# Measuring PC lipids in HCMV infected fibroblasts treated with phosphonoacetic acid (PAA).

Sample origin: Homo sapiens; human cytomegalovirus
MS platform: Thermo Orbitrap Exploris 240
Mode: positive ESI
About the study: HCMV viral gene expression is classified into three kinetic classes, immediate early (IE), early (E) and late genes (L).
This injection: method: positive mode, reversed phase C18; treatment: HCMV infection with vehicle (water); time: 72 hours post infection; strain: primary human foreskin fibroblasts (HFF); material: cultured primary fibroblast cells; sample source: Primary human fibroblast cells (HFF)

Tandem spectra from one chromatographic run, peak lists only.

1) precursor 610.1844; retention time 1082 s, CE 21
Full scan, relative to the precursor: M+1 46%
strong (>30%): 355.0702 610.1844
medium (5-30%): 74.0964 154.0648 221.0842 285.0095 299.0621 341.2460 418.9957 432.7546 442.8387 537.5369 578.6335

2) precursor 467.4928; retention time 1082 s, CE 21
strong (>30%): 74.0965 106.9387 318.7917 355.7080 408.7878 446.7606

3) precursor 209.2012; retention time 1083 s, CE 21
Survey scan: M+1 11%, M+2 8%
strong (>30%): 209.2010
weak (<5%): 149.0232 167.0340

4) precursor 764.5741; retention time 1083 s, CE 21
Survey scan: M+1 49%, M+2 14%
strong (>30%): 102.1277 103.1311
medium (5-30%): 89.0419 98.9514 126.9342 205.1503 561.2374

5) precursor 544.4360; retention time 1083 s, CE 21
strong (>30%): 98.1150 125.9536 148.8479 154.1591 167.9935 266.7162 269.9628 347.9871 442.2261 458.2652

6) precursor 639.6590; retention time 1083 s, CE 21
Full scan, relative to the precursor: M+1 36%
strong (>30%): 102.1277
medium (5-30%): 101.9343 103.1312 170.8825 350.1507 557.7267 639.6599

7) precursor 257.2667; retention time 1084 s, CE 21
strong (>30%): 257.2669
weak (<5%): 140.0768 195.0127

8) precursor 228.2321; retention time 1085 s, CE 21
strong (>30%): 228.2321
medium (5-30%): 168.1748

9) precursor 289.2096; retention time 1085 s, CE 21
strong (>30%): 88.1121
medium (5-30%): 64.0656 83.9786 162.8288

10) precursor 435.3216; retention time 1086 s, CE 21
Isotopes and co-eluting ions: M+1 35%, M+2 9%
strong (>30%): 202.0900 435.3248
medium (5-30%): 79.9254 98.9837 117.8622 121.0592 131.9040 276.0771 286.6845 328.3407

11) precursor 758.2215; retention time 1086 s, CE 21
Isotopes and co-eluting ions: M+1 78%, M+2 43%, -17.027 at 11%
strong (>30%): 758.2209
medium (5-30%): 149.0448 221.0848 225.0424 239.0948 281.0506 299.0619 341.0178 355.0690 359.0287 415.0356 429.0880 503.1081
weak (<5%): 167.0548

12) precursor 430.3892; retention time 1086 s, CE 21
strong (>30%): 158.9640
medium (5-30%): 60.0809 64.9775 98.9840 107.9450 120.0994 133.9747 149.9994 255.2169 265.7590 320.9188 405.7555 430.3891

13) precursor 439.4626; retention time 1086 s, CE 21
strong (>30%): 52.0772 67.8997 69.9142 75.8889 91.9531 159.1301 166.1705 166.1818 274.2242 325.0545 411.7297

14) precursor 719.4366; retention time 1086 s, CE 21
strong (>30%): 203.8962 209.8024 210.2455 242.2851 480.0172 490.7451 559.6541 605.5626

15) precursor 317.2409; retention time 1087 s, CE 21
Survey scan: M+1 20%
strong (>30%): 102.1277
medium (5-30%): 120.9687 180.8570 282.0156

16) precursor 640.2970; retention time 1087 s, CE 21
strong (>30%): 102.1278
medium (5-30%): 75.0751 126.9280 135.0346 230.9119 263.0195 306.1588 418.1476 466.9074 492.8722 541.9299 569.4539

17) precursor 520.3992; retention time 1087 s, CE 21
strong (>30%): 67.9320 99.0382 102.1279 121.8846 286.8535 400.4019 440.6558 444.8330

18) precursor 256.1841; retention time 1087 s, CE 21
strong (>30%): 256.1840
weak (<5%): 125.1073 157.0794 194.0093

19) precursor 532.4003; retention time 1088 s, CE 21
strong (>30%): 142.1227 203.0850
medium (5-30%): 88.0085 150.0059 200.1932 360.8752

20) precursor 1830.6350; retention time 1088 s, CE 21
strong (>30%): 219.1932 567.3551 649.5356 907.5744 936.0298

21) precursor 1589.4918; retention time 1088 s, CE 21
strong (>30%): 151.1876 156.1792 184.9290 455.4313 967.2514 1403.4408

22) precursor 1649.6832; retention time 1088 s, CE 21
strong (>30%): 154.5044 155.0708 193.2539 226.9812 296.9811 354.5955 700.4425 718.3354 820.2414 846.6050 859.4303 1146.6230 1315.3943 1437.3401

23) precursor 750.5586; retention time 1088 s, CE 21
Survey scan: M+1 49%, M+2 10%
strong (>30%): 88.1120 750.5583

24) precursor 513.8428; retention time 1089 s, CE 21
strong (>30%): 79.1111 133.0855 341.9362 426.7959 465.9622

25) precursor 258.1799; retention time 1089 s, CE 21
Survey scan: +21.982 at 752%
strong (>30%): 258.1791
medium (5-30%): 196.0049
weak (<5%): 54.0267 75.0415 99.8505 131.9785

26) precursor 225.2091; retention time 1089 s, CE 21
strong (>30%): 100.1122 102.1277
medium (5-30%): 88.1122 193.9234

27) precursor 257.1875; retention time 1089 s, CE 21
strong (>30%): 257.1875
weak (<5%): 194.0091 195.0126 249.9496

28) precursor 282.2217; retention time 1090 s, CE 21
strong (>30%): 282.2216
weak (<5%): 154.1460 162.8425 203.0715 242.0606

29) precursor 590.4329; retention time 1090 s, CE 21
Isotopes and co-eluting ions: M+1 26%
strong (>30%): 102.1277
medium (5-30%): 62.9030 161.2037 432.7986 433.3723 449.1313 590.4276

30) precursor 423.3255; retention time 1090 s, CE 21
strong (>30%): 423.3252
medium (5-30%): 51.0129 260.2715

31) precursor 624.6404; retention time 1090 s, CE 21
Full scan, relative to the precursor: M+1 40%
strong (>30%): 88.1120 513.2563
medium (5-30%): 83.9724 101.9781 204.9542 239.0962 269.9865 280.2236 296.1015 324.8993 379.0578 540.6248 566.5692 569.3193

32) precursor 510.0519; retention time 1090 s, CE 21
strong (>30%): 58.0364 66.0206 101.8837 102.1277 208.1960 302.0357 394.8961

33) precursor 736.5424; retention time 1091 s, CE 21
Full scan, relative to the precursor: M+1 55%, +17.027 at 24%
strong (>30%): 736.5424
medium (5-30%): 551.3260 607.3913 663.4543

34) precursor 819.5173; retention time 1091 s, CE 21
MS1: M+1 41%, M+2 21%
strong (>30%): 132.8882 156.1747 183.0882 276.2397 328.2588 398.9098

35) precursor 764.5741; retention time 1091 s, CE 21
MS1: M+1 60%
strong (>30%): 102.1277 764.5739

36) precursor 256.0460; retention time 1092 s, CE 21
strong (>30%): 194.0094 256.0461
medium (5-30%): 88.0757 125.1074

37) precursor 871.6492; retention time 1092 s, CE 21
strong (>30%): 209.2013
medium (5-30%): 161.1570 171.8492 193.8953 201.7841 218.1448 328.3595 411.7698 794.0146

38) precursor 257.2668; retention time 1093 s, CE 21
strong (>30%): 257.2669
weak (<5%): 79.9296 97.9488 195.0125 196.0059

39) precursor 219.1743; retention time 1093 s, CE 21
strong (>30%): 219.1743
weak (<5%): 140.1741 177.0904 205.9355

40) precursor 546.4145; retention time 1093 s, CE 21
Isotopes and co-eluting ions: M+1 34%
strong (>30%): 74.0071 147.9527 156.1381 192.8107 200.7845 311.0823

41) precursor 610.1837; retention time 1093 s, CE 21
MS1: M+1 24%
strong (>30%): 355.0693 610.1841
medium (5-30%): 119.0072 239.0952 296.1748 299.0623 335.2444 537.5341 541.1652 581.7949

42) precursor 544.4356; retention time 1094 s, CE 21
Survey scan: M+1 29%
strong (>30%): 72.9762 99.8879 103.9819 154.1591 227.0831 235.8931

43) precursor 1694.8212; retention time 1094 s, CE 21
strong (>30%): 238.8818 263.7928 269.0723 329.4613 348.8517 444.5397 517.8583 692.7767 850.8290 947.4101 1189.4822 1247.4762 1582.7930

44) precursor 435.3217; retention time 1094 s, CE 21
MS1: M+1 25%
strong (>30%): 85.9591 103.9376 298.0143 428.8568 435.3250
medium (5-30%): 150.0234 179.0004 427.8945

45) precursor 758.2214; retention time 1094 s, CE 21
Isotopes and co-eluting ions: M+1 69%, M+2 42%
strong (>30%): 149.0448 281.0517 299.0622 300.0619 341.0165 355.0691 356.0703 360.0279 415.0398 416.0369 430.0891 504.1098
medium (5-30%): 221.0848 429.0869

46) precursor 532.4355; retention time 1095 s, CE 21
strong (>30%): 142.1225
medium (5-30%): 57.1251 57.8476 59.2750 85.8301 124.6451 177.2931 177.4852 191.6331 406.5561 445.9854

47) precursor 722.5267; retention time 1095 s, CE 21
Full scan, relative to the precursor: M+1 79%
strong (>30%): 663.4515 722.5263
medium (5-30%): 495.2648 551.3279 607.3895
weak (<5%): 81.8913 202.0898 203.2144 445.1312

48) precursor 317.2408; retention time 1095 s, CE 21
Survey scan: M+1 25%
strong (>30%): 102.1277
medium (5-30%): 55.0100 84.0104 94.9673 150.1846

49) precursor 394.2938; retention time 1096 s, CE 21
strong (>30%): 101.9677 149.0237 150.0264 169.0381 194.2164 209.1176 345.7516 394.2981
medium (5-30%): 60.9157 83.9767 98.9606

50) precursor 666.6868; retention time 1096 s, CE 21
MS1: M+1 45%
strong (>30%): 102.1277
medium (5-30%): 103.1310 110.9782 153.0036 276.2842 287.0406 453.4161 588.4458 613.1915 629.2730

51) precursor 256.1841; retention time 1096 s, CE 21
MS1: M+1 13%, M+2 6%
strong (>30%): 256.1840
weak (<5%): 125.1073 194.0092

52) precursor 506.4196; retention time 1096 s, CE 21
strong (>30%): 101.9047 116.1069 301.7013 337.2631

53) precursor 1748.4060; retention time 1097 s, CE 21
strong (>30%): 182.9885 291.0157 332.6953 786.4958 1097.1891 1322.5405 1375.6051 1375.8116 1447.4264

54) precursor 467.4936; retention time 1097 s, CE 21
strong (>30%): 74.0966 82.0603 103.0567 125.8345 318.7928 341.2998 408.7879 426.7969
medium (5-30%): 75.1000 143.1315 329.0813

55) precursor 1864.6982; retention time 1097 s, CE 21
strong (>30%): 164.1531 203.1432 319.4808 485.5518 493.2726 815.3062 1059.0710 1364.7365 1472.0820

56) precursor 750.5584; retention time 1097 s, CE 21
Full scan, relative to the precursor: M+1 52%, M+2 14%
strong (>30%): 88.1120 750.5578

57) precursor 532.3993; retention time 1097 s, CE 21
strong (>30%): 142.1224
medium (5-30%): 64.9776 109.8911 114.9467 125.1670 141.9167 153.0403 194.9157 391.8463 439.0003

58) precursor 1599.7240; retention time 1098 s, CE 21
strong (>30%): 393.6246 752.4922 794.1929 1189.6777 1435.9723

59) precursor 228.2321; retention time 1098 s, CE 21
strong (>30%): 228.2321
medium (5-30%): 168.1745

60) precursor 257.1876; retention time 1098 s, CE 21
strong (>30%): 257.1875
weak (<5%): 61.9733 64.0490 80.0371 88.0756 96.9228 171.0745 194.0088 195.0124 196.0063 223.7761 235.9604

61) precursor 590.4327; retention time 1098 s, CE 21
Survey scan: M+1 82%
strong (>30%): 102.1277
medium (5-30%): 63.9397 74.0641 89.0703 145.8459 150.1580 202.8674 219.9373 240.0688 549.9500 590.4285

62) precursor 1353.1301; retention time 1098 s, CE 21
strong (>30%): 252.7671 258.9933 265.1825 315.8790 322.2898 332.7049 393.6916 430.5197 445.4319 719.5822 826.3366 831.1221 977.1002

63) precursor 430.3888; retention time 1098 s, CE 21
strong (>30%): 158.9640
medium (5-30%): 54.9514 60.0808 64.9775 89.1215 98.9842 104.0774 135.0484 285.8099 311.2956 353.2316 356.9317 419.1146 430.3896

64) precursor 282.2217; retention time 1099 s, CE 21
strong (>30%): 282.2217
weak (<5%): 98.8729 99.0699 144.8289 159.9056 240.1248

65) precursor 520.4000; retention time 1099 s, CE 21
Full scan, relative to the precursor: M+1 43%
strong (>30%): 84.5387 94.4037 102.1278 103.6949 114.4547 142.6418 176.3731 178.8185 202.1577 220.7350 384.5461

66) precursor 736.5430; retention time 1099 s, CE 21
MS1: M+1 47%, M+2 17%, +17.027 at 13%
strong (>30%): 736.5419
medium (5-30%): 495.2667 551.3274 607.3890 663.4507
weak (<5%): 122.0331 156.9345 260.1862 264.0226 279.7694 323.3322

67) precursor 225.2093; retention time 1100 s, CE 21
strong (>30%): 100.1119 102.1277
medium (5-30%): 88.1121 143.1178

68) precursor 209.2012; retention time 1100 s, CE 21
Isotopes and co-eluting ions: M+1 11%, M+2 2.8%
strong (>30%): 209.2010
weak (<5%): 149.0233

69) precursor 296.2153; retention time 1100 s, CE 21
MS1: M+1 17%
strong (>30%): 207.1856 296.2155
medium (5-30%): 125.1073

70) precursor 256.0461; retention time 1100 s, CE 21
strong (>30%): 194.0092 256.0461
medium (5-30%): 125.1074

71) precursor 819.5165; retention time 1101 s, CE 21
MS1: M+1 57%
strong (>30%): 85.9702 102.9828 147.9642 156.1744 268.0072 313.8681 345.9983 356.3728 547.5186

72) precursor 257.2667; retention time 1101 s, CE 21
strong (>30%): 257.2669
weak (<5%): 57.9317 90.1083 94.0392 158.9057 195.0127 196.0052

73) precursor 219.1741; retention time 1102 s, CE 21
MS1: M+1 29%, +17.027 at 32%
strong (>30%): 219.1742
weak (<5%): 161.9245 168.1306 212.0086

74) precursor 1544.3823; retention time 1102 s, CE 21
strong (>30%): 1013.1212 1081.4097

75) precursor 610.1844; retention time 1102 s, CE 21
strong (>30%): 355.0697 610.1840
medium (5-30%): 212.2490 220.8270 221.8350 232.1338 239.0957 281.0518 499.1739 537.5344

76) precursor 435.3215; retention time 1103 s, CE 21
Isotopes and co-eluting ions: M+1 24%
strong (>30%): 435.3248
medium (5-30%): 106.0611 110.9065 167.9005 176.8701

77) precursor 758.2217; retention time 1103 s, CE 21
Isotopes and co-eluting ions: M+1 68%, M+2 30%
strong (>30%): 299.0616 758.2214
medium (5-30%): 149.0451 221.0847 225.0433 239.0951 281.0509 341.0183 355.0700 359.0287 415.0368 429.0887 503.1065
weak (<5%): 167.0560

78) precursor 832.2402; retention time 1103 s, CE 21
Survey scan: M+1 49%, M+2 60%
strong (>30%): 355.0699 832.2386
medium (5-30%): 108.9429 149.0450 158.9638 221.0848 239.0948 245.9104 281.0503 299.0616 414.0650 533.4374

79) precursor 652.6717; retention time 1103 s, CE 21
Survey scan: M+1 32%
strong (>30%): 88.1121
medium (5-30%): 75.0002 103.0399 432.3709

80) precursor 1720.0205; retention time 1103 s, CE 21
strong (>30%): 163.1588 205.0606 298.2346 322.8065 386.3744 527.4048 999.6653 1388.7540

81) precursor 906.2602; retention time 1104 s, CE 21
strong (>30%): 906.2577
medium (5-30%): 215.0963 335.3442 355.0706 359.0293 367.1613 429.0875

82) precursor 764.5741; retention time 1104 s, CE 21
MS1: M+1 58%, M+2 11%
strong (>30%): 102.1277 764.5740

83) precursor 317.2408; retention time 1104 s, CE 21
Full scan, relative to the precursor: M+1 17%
strong (>30%): 102.1277
medium (5-30%): 50.9902 213.0372 270.2881

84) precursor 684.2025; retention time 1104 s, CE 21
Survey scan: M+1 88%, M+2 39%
strong (>30%): 429.0887 684.2032
medium (5-30%): 149.0448 221.0839 239.0946 281.0517 341.0188 355.0710 359.0276
weak (<5%): 129.0420 206.0845 466.9788

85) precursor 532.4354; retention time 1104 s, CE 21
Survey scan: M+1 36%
strong (>30%): 142.1227 496.8876
medium (5-30%): 108.1096 135.0766 168.0060 203.0709 240.2954 406.2808 449.9851

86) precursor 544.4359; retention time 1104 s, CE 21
strong (>30%): 69.9106 106.9924 154.1594 154.9918 227.0833 277.7512 385.1376

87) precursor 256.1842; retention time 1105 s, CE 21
strong (>30%): 256.1841
weak (<5%): 125.1073 194.0093

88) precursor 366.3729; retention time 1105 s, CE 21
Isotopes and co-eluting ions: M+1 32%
strong (>30%): 366.3732
medium (5-30%): 284.2950

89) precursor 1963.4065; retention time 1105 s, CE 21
strong (>30%): 155.5881 166.3671 167.3444 205.2682 225.7055 227.2827 412.8009 747.0828 846.4026 1149.8433 1273.4285 1775.3053

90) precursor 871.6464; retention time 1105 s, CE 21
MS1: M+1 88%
strong (>30%): 209.2012
medium (5-30%): 93.0084 102.1278 289.7715 302.3315 334.7989 377.3017 529.8677 550.8419 871.6491

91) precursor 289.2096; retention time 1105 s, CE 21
strong (>30%): 88.1120
medium (5-30%): 120.9200 176.0607 275.0609
